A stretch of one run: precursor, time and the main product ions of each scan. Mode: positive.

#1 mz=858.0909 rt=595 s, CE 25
Mass	674.5220	798.5148	146.9823	86.0973	673.5196	652.5406	797.5126	514.2423
Relative	100	48	32	16	15	11	4	2

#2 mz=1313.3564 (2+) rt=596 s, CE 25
Mass	673.5202	856.5864	797.5109	857.5895	674.5224	550.3312	798.5157	86.0973	146.9823	506.3617	184.0736	651.5402	934.5172	551.3373
Relative	100	94	62	50	47	36	35	34	25	18	16	14	13	13

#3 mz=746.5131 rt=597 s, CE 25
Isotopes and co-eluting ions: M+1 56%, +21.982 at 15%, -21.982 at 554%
Mass	703.4703	746.5112	605.4933	164.0090	184.0741	120.9668	463.2237	279.2691	145.9983	583.5096	623.5059	185.0781	95.0862	386.2460
Relative	100	69	54	50	35	30	20	12	8	8	7	5	5	4

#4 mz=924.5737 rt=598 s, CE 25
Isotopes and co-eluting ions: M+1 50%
Mass	673.5196	856.5860	797.5120	146.9823	651.5375	86.0973	550.3305	513.2416	798.5092
Relative	100	91	66	21	14	14	3	3	2

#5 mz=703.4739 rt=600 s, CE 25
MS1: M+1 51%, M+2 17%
Mass	184.0741	703.4694	89.0604	133.0871
Relative	100	46	9	9

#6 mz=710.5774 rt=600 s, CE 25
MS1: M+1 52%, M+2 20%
Mass	228.9980	123.1395	379.2082	473.2591	153.8313
Relative	100	60	55	53	47

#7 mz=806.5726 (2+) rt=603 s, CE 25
Mass	184.0742	806.5720	623.5037	747.4955	146.9825	86.0974	756.5554	673.5176	601.5201
Relative	100	22	10	7	6	5	3	3	3

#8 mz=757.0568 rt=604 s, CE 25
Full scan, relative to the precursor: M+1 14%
Mass	146.9823	573.4868	697.4802	551.5052	86.0973	441.2393	239.2376	95.0863	478.3306	84.0591
Relative	100	70	56	40	25	6	3	2	2	2

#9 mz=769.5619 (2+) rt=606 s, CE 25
Mass	756.5540	782.5698	146.9824	628.5408	599.5040	697.4821	723.4962	573.4870	710.4914	86.0974	184.0737	551.5037	577.5215	162.9563
Relative	100	96	95	89	60	56	54	51	46	33	29	21	20	18

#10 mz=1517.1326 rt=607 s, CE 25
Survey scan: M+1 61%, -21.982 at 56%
Mass	782.5701	756.5544	146.9824	599.5041	723.4971	697.4811	573.4875	86.0974	783.5736	757.5570	577.5213	551.5060	600.5068	198.0896
Relative	100	90	79	46	41	41	36	33	25	21	15	14	11	11

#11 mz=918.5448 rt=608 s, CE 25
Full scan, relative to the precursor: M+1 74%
Mass	782.5702	599.5040	723.4965	146.9825	577.5206	86.0974	314.0374	918.5350	325.0007	504.3429	783.5696	184.0739	782.7387	86.9500
Relative	100	53	48	46	15	15	7	6	4	4	3	3	3	3

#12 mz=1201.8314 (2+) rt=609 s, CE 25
Mass	782.5703	723.4968	599.5042	146.9825	504.3470	783.5745	86.0974	1620.0917	577.5226	860.5105	478.3319	814.5085	724.4984	184.0743
Relative	100	52	52	45	36	30	26	25	24	19	17	14	13	13

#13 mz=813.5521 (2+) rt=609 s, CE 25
Mass	184.0743	185.0777	186.0788	844.5411	782.5714	628.5416	86.0974	599.5052	798.5367	723.4967	146.9823	577.5215	504.3471	478.3313
Relative	100	27	15	12	9	8	7	6	5	5	5	4	4	4

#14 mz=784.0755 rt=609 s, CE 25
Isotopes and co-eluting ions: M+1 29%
Mass	146.9824	600.5069	724.5001	578.5249	86.0974	184.0743	599.5042	723.4976	577.5215	147.9859	87.1007	468.2587	467.2544	87.0612
Relative	100	85	63	34	27	16	16	7	6	5	3	3	3	3

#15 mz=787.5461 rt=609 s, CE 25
Mass	184.0742	504.3469	185.0776	86.0974	478.3310	125.0007
Relative	100	16	11	8	7	3

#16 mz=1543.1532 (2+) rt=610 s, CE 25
Mass	782.5693	723.4961	599.5033	146.9824	783.5730	86.0973	577.5214	724.5001	1543.1478	600.5068	198.0897	774.6042	86.9495	184.0741
Relative	100	40	35	23	21	12	9	8	7	6	4	4	3	3

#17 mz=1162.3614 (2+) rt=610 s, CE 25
Mass	782.5699	723.4966	599.5037	146.9824	783.5737	577.5214	86.0974	724.4999	600.5065	1542.1523	86.9495	1543.1543	578.5259	198.0898
Relative	100	43	42	29	21	13	11	8	7	5	3	3	2	2

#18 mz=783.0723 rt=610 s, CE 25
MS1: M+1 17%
Mass	146.9824	599.5034	723.4963	577.5214	86.0974	184.0742	467.2552	95.0865	86.9496	265.2536
Relative	100	96	65	39	27	16	6	3	2	2

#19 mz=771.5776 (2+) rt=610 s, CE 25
Mass	184.0743	782.5695	599.5040	760.5881	723.4969	146.9825	504.3473	86.0973	577.5199	478.3329	301.5286	301.5658	125.0008
Relative	100	40	23	21	21	15	14	9	9	7	3	3	2

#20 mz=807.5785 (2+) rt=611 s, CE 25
Mass	184.0742	649.5196	782.5702	146.9824	832.5859	599.5045	773.5121	723.4971	86.0973	783.5744	650.5231	577.5220	833.5901	807.5767
Relative	100	60	58	52	51	39	37	33	25	17	16	15	14	13

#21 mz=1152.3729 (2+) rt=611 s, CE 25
Mass	184.0742	782.5705	783.5731	760.5880	723.4961	599.5035	146.9824	86.0974	761.5915	504.3472	724.5001	600.5069	185.0776	1152.3590
Relative	100	38	23	22	16	16	13	13	12	12	9	7	7	7

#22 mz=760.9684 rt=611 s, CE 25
Mass	184.0741	86.0973
Relative	100	4

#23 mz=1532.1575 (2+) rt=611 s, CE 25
Mass	184.0741	504.3467	782.5677	198.0897	1151.8640	86.0974	478.3318	1151.3750	760.5878	783.5722	577.5220	723.4954	599.5051	1152.3503
Relative	100	80	52	47	35	30	30	28	26	16	16	15	14	14

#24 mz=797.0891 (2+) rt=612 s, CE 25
Mass	184.0741	655.5505	649.5191	782.5703	832.5834	146.9824	653.5443	86.0974	504.3469	773.5119	599.5063	760.5871	810.6027	654.5480
Relative	100	28	12	12	11	11	10	9	7	7	7	6	5	5

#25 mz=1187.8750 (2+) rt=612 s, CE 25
Mass	782.5703	832.5862	599.5038	723.4968	146.9824	649.5196	773.5126	783.5734	86.0974	577.5223	833.5892	724.5000	600.5072	650.5195
Relative	100	44	43	42	36	36	24	20	19	13	10	8	7	7

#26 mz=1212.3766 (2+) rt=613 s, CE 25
Mass	832.5859	649.5195	782.5704	773.5118	146.9823	723.4976	599.5048	86.0974	184.0744	1212.3682	1592.1648	577.5223	833.5840	627.5367
Relative	100	69	54	49	31	24	23	22	14	10	8	8	6	6

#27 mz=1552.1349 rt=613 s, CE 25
Mass	184.0741	760.5877	86.0974
Relative	100	30	2

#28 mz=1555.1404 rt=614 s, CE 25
Mass	184.0741	761.5917	185.0775	762.5950	760.5881	86.0973	186.0784	125.0005
Relative	100	14	13	8	7	4	3	2

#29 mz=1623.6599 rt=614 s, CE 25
Mass	184.0740	185.0771	811.6069	812.6100	86.0973	186.0782	810.6042	813.6130	198.0897	125.0004	526.3303
Relative	100	15	9	8	6	5	4	3	3	2	2

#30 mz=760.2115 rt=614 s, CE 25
Mass	184.0742	86.0973	125.0004
Relative	100	6	3

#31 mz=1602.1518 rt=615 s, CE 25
Mass	184.0741	810.6035	86.0973
Relative	100	26	3

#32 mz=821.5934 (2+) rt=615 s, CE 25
Mass	184.0742	649.5200	832.5855	773.5121	526.3313	86.0974	810.6053	146.9825	506.3633	367.1960	680.5643	652.5397	185.0779	833.5898
Relative	100	28	24	15	12	11	11	11	8	8	4	4	4	4

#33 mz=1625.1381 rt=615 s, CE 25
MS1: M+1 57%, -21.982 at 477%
Mass	184.0741	832.5857	649.5191	773.5120	185.0774	86.0973	146.9823	833.5891	186.0784	812.6103	650.5228	811.6077	813.6132	774.5153
Relative	100	41	37	22	19	12	10	10	9	9	7	7	6	5

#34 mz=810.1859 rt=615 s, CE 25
Mass	184.0749	568.6244	504.5821	109.9727	127.9658
Relative	100	10	10	9	8

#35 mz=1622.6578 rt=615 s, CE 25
Mass	184.0740	185.0769	811.6069	810.6039	812.6100	86.0974	198.0898	125.0005
Relative	100	11	11	6	6	5	2	2

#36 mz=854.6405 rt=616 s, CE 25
Mass	184.0740	580.5405	552.5079	579.5343	810.6040	551.5054	86.0972	504.3466	391.1597	581.5436	95.0862	526.3324	146.9828	109.1018
Relative	100	24	15	12	12	7	6	5	3	3	3	3	3	2

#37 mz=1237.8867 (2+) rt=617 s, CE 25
Mass	832.5852	649.5188	773.5116	833.5885	146.9823	86.0973	650.5228	774.5153	627.5367	184.0739	1642.1851	341.3051	92.5059	1643.1857
Relative	100	77	53	22	18	14	14	11	6	4	4	3	3	2

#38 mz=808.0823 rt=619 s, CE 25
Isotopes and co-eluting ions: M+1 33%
Mass	184.0742	146.9825	649.5187	599.5042	782.5690	86.0974	773.5139	185.0777	723.4971	650.5232	577.5248	783.5790	600.5086	774.5090
Relative	100	41	35	22	21	21	16	14	13	10	8	5	5	5

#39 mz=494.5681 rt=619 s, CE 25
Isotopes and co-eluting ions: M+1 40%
Mass	494.5678	494.7374	494.3986	494.7043	494.4322
Relative	100	1	1	1	1

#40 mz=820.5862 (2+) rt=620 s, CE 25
Mass	184.0742	649.5179	832.5869	808.5874	146.9824	625.5183	773.5139	194.0584	749.5102	86.0976	679.5635	627.5389	603.5369	637.5160
Relative	100	43	42	40	32	28	24	21	20	15	15	12	9	8

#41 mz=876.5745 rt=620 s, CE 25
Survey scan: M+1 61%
Mass	808.5858	625.5197	749.5120	577.5204	146.9824	603.5367	576.5103	86.0974	602.5233	578.5261	575.5038	601.5198	265.2546	649.5145
Relative	100	59	52	44	42	42	17	14	10	8	8	5	5	4

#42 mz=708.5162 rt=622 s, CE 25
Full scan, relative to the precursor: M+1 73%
Mass	551.3306	607.3944	495.2680	663.4565	439.2053
Relative	100	91	80	71	9

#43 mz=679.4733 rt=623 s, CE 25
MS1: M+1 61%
Mass	679.4655	301.5441	144.3065	128.8278	109.1442
Relative	100	86	31	31	30

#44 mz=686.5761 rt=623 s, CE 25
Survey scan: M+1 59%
Mass	361.0266	359.0289	431.0881	357.0691	239.0960	355.0721	360.0303	429.0922	91.0581	167.0569	430.0913	225.0425	356.0701	285.0101
Relative	100	81	71	51	46	42	32	26	23	23	22	20	15	15

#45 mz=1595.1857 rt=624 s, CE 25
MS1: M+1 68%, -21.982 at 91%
Mass	808.5849	625.5190	749.5120	146.9824	809.5886	86.0973	626.5229	603.5374	750.5151	198.0897	1595.1842	604.5417	89.8402	800.6208
Relative	100	69	51	45	31	21	17	17	14	7	4	4	4	3

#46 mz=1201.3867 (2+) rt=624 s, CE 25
Mass	808.5853	625.5193	749.5123	146.9824	809.5887	86.0974	603.5371	626.5229	750.5159	1594.1838	89.8400	1595.1835	198.0897	604.5421
Relative	100	46	44	25	22	12	10	9	9	6	3	3	2	2

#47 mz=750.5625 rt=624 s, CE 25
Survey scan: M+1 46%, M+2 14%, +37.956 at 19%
Mass	88.1130	387.2905	364.2622	184.0741
Relative	100	16	5	3

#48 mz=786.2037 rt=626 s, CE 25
Mass	184.0741	125.0005	86.0974
Relative	100	2	2

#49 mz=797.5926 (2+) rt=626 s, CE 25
Mass	184.0741	808.5840	628.5405	625.5198	749.5118	786.6017	502.3317	146.9824	86.0973	506.3637	170.0583	603.5356	341.3052	342.3094
Relative	100	34	25	24	19	18	16	13	10	7	7	6	6	5

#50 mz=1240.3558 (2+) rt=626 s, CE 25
Mass	808.5856	625.5195	749.5129	146.9824	502.3314	809.5892	86.0973	603.5373	1672.1207	886.5267	840.5231	506.3625	626.5235	750.5139
Relative	100	58	51	38	37	29	24	20	18	17	16	16	15	12

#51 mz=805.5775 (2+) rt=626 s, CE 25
Mass	502.3315	805.5765	506.3635	603.5377	824.5501	663.4407	1108.8234	86.0975	1104.7928	948.5441	765.4738	820.5167	521.3063	664.2749
Relative	100	72	70	32	31	29	25	19	16	13	11	10	10	9

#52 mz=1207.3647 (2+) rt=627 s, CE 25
Mass	502.3311	1207.3558	184.0741	506.3629	86.0973	503.3338	104.1078	603.5380	840.5237	905.5972	507.3658	680.2465	905.0928	198.0897
Relative	100	90	50	40	32	26	19	18	17	16	12	12	9	8

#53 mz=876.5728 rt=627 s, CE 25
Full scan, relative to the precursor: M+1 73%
Mass	808.5854	625.5193	749.5123	146.9824	603.5375	86.0973	502.3311
Relative	100	60	51	35	16	12	3

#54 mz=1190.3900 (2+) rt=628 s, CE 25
Mass	184.0741	808.5848	786.6035	625.5194	749.5122	146.9824	502.3308	809.5881	86.0973	1190.3925	603.5358	787.6062	506.3622	750.5171
Relative	100	49	25	23	22	14	14	12	11	8	7	6	5	5

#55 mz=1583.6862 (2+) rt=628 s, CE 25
Mass	184.0741	502.3310	808.5826	198.0898	1583.6733	1190.3917	86.0974	786.6044	506.3626	1190.8811	625.5192	749.5120	1048.2502	809.5867
Relative	100	77	59	44	35	34	30	27	27	26	20	19	16	15

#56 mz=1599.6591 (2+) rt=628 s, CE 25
Mass	184.0741	502.3307	1206.3651	198.0898	86.0973	1206.8531	786.6043	1599.6484	506.3625	812.6159	787.6062	185.0774	808.5845	813.6207
Relative	100	24	20	16	13	12	10	10	10	9	9	7	7	7

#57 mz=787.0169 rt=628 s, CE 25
Mass	184.0741	86.0974
Relative	100	4

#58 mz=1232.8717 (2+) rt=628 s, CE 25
Mass	808.5861	625.5195	749.5134	146.9824	809.5906	870.5587	86.0974	626.5257	603.5383	750.5164	824.5515	502.3312	1656.1497	810.5848
Relative	100	58	47	44	40	39	24	20	18	18	14	12	10	10

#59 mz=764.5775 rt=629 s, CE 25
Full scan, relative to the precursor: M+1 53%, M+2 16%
Mass	102.1286
Relative	100

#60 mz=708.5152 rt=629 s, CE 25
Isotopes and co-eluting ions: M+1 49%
Mass	607.3936	551.3304	495.2678	663.4565	439.2046
Relative	100	98	78	72	9

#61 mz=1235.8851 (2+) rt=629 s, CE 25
Mass	808.5853	625.5195	749.5127	809.5886	146.9824	86.0973	750.5139	603.5371	502.3315	626.5212	1662.1058	592.2254	506.3624	1594.1935
Relative	100	43	40	25	23	14	10	9	9	9	6	5	5	5

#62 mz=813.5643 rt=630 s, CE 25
Mass	184.0740	185.0774	86.0973	502.3322	125.0004
Relative	100	13	6	3	3

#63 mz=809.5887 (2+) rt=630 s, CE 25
Mass	809.5890	626.5228	750.5153	146.9824	625.5195	604.5410	86.0973	749.5128	603.5369	184.0740	89.9511	87.1001	83.3876	465.2391
Relative	100	71	60	52	19	17	16	10	5	4	3	2	2	2

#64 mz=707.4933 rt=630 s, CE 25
Mass	551.3345	607.3872	495.2675	301.5434	98.2591
Relative	100	94	89	69	39

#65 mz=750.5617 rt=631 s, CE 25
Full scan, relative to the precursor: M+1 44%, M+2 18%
Mass	88.1130	184.0743
Relative	100	6

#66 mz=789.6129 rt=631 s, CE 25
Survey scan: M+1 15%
Mass	184.0741	185.0775	186.0785	789.6140	86.0974	187.0820	125.0005
Relative	100	34	25	9	5	3	3

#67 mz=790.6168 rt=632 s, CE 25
Mass	649.5188	164.0090	747.4964	120.9668	627.5376	341.3064	184.0741	463.2238	667.5299	443.2556	145.9981
Relative	100	45	32	24	14	9	4	4	3	3	2

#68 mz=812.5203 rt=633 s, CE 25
Mass	184.0740	185.0774	86.0973	125.0005	186.0786	627.5374
Relative	100	6	4	2	2	2

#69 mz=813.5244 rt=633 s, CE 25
Mass	184.0740	185.0774	86.0973	125.0005	186.0784	628.5417
Relative	100	12	5	3	2	2

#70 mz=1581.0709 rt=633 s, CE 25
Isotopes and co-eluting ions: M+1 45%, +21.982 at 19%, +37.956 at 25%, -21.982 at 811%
Mass	812.5160	184.0740	813.5214	627.5352	528.2465	649.5201	185.0775	811.6102	167.9802	90.2772	790.5378	463.2239	164.0089	810.6059
Relative	100	53	24	5	4	4	4	4	4	3	3	3	2	2

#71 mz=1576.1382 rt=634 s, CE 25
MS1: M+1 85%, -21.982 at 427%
Mass	808.5916	184.0740	807.5154	806.5103	627.5372	625.5188	749.5114	628.5391	179.9829	649.5207	341.3061	764.4710	146.9824	650.5225
Relative	100	95	83	71	58	51	47	43	41	34	33	29	29	26

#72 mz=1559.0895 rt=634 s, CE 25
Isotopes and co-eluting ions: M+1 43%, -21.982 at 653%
Mass	790.5380	649.5186	164.0089	747.4959	791.5416	650.5224	120.9668	627.5375	748.4996	341.3061	667.5297	87.8348	463.2234	628.5414
Relative	100	81	41	35	25	17	15	12	8	6	3	3	3	3

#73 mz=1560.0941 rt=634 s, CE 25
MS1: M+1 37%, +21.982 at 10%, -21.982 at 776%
Mass	791.5416	790.5385	649.5190	650.5225	164.0090	747.4963	748.4996	120.9668	792.5452	627.5380	628.5408	651.5266	341.3063	749.5009
Relative	100	95	76	72	62	34	32	22	14	12	11	9	7	4

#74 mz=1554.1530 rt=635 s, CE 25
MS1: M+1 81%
Mass	184.0742	786.6040	86.0974
Relative	100	31	2

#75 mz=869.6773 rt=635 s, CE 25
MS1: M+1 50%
Mass	102.1286	627.5377	341.3062	360.1710	203.1802	330.2813	359.1670	95.0865
Relative	100	84	24	3	3	3	3	2

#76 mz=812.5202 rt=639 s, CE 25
Mass	184.0741	812.5103	86.0973	528.2481	167.9804	125.0005	463.2240
Relative	100	31	4	3	3	2	2

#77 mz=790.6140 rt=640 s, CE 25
Mass	649.5196	164.0090	184.0742	747.4967	120.9669	627.5378	341.3067	667.5295	605.5544	463.2233	443.2578	145.9983
Relative	100	41	39	32	20	14	8	4	4	3	3	2

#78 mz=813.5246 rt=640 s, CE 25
Mass	184.0740	185.0772	86.0973	125.0005
Relative	100	9	5	3

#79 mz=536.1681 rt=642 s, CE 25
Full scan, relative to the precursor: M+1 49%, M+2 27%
Mass	299.0629	415.0384	167.0562	344.9775	359.0289	281.0520	503.1101	239.0961	149.0453	223.0643	91.0583	299.0239	341.0208	225.0443
Relative	100	27	25	13	13	10	10	7	7	6	4	4	3	2

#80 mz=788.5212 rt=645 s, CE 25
Mass	788.5175	184.0741	185.0775	504.2481	186.0786	167.9803	439.2240	86.0974	185.9912	745.4753	125.0004	443.2560	603.5350	329.2435
Relative	100	100	20	7	7	7	6	5	3	3	3	3	2	2

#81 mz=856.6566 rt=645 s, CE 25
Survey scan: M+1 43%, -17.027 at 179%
Mass	788.5202	184.0741	812.6209	673.5195	439.2221	86.0974	797.5096	146.9824	504.2434	167.9801	628.5335	443.2550
Relative	100	86	16	13	5	5	5	4	3	3	2	2

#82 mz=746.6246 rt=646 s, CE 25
Mass	605.5436	184.0741	604.5410	603.5375	95.0863	185.0776	81.0708	109.1020	123.1176	83.0865	97.1020
Relative	100	40	12	8	5	5	5	3	2	2	2

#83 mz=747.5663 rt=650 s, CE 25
Mass	184.0742	185.0775	606.5471	86.0973	125.0004
Relative	100	14	9	3	2

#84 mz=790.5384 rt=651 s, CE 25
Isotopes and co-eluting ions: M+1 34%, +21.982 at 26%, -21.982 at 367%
Mass	649.5197	790.5315	164.0091	747.4969	120.9670	605.5548	184.0740	627.5381	341.3067	463.2235	667.5323	371.2267	443.2549	185.0782
Relative	100	75	38	36	19	19	19	13	9	3	3	3	3	2

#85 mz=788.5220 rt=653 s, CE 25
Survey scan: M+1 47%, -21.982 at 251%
Mass	184.0742	788.5165	185.0776	86.0974	186.0789	504.2495	167.9802	439.2259	125.0007	745.4751	603.5363	508.2809	185.9911
Relative	100	77	17	6	6	5	5	4	3	2	2	2	2

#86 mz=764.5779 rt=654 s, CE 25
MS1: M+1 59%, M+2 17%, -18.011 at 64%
Mass	102.1286	623.5048	184.0736
Relative	100	8	3

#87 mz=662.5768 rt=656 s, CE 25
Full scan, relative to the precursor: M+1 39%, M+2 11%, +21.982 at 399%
Mass	338.2797	364.2935	339.2815	627.5283	95.0863	337.2741	227.2881	341.3077	365.2965	363.2893	408.8746	136.0625	252.2839	223.8926
Relative	100	72	64	60	53	50	39	33	31	28	23	23	22	22

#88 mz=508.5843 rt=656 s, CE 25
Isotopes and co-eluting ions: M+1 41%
Mass	508.5840	127.1405	127.1517
Relative	100	1	1

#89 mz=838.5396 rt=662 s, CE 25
Mass	184.0741	86.0973	125.0006
Relative	100	5	2

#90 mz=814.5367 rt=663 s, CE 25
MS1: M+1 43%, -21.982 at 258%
Mass	814.5347	184.0741	185.0775	530.2638	167.9805	465.2399	508.2805	185.9910	771.4900	86.0973	443.2549	467.3784	351.2285	329.2440
Relative	100	48	8	7	7	7	4	3	3	3	2	2	2	2

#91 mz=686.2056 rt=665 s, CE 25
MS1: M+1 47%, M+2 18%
Mass	361.0277	359.0297	431.0892	360.0301	357.0695	239.0957	355.0714	429.0901	91.0583	430.0914	225.0434	167.0562	356.0722	299.0626
Relative	100	86	83	53	44	43	39	37	33	29	28	26	22	18

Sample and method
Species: Mus musculus
Instrument: Thermo Q Exactive Plus Orbitrap
Time: 16 weeks
Genotype: wild type
Material: liver
Treatment: high-fat diet
Method: positive mode, reversed phase C18
Sample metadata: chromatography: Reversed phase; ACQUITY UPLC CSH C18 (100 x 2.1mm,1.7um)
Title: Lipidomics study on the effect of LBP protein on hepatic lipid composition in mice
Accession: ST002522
